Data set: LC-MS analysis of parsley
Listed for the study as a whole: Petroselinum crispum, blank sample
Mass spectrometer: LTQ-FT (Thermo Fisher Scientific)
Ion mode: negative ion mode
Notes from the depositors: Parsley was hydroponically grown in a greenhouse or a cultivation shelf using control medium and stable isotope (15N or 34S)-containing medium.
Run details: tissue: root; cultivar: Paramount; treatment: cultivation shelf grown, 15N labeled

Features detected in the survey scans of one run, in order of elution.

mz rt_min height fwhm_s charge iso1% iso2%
387.1296 34.77 1.1e4 28 - - -
727.2083 34.81 4.1e4 20 - - -
835.2149 34.89 4.9e4 12 1 37 10
300.0805 34.89 3.5e4 30 1 15 -
741.2454 34.89 2.1e4 12 1 27 -
535.1256 34.89 1.5e4 30 1 25 -
847.2881 34.93 2.2e4 14 1 39 -
429.1402 34.93 1.9e4 23 1 26 -
345.0826 34.93 1.4e4 30 1 14 -
728.2117 34.93 1.3e4 20 - - -
965.3149 35.00 2.2e4 16 1 42 13
583.2032 35.00 1.5e4 49 1 30 -
577.1415 35.00 1.4e4 28 1 25 -
517.1563 35.08 3.5e4 27 - - -
489.1615 35.08 1.6e4 14 1 23 -
401.1506 35.08 1.5e4 27 1 22 -
517.1198 35.15 5.1e4 28 1 22 -
561.1460 35.15 3.2e4 14 1 27 -
1083.3422 35.19 6.2e4 18 1 48 16
1331.4702 35.19 1.9e4 19 1 74 24
227.0774 35.19 1.2e4 51 - - -
713.2296 35.23 6.7e4 28 - - -
433.1352 35.32 1.2e4 19 - - -
495.1718 35.35 2.1e4 25 1 22 -
479.1984 35.39 1.5e4 16 1 20 -
714.2329 35.43 2.3e4 26 1 18 12
531.1719 35.47 2.5e4 30 1 23 -
661.1983 35.51 5.5e4 20 1 31 -
293.1240 35.54 6.1e4 20 1 12 -
673.2920 35.58 5.1e4 14 1 28 -
442.1566 35.58 2.4e4 21 1 17 -
509.2007 35.58 1.9e4 18 1 18 -
455.1769 35.58 1.9e4 21 1 28 -
415.1377 35.58 1.2e4 18 1 15 35
523.2034 35.66 1.2e4 27 1 19 -
589.1773 35.66 1.1e4 32 - - -
361.1503 35.69 4.1e4 16 1 16 -
787.1933 35.69 1.3e4 18 1 36 -
619.1514 35.73 2.1e4 22 1 24 -
519.1719 35.77 1.5e4 27 - - -
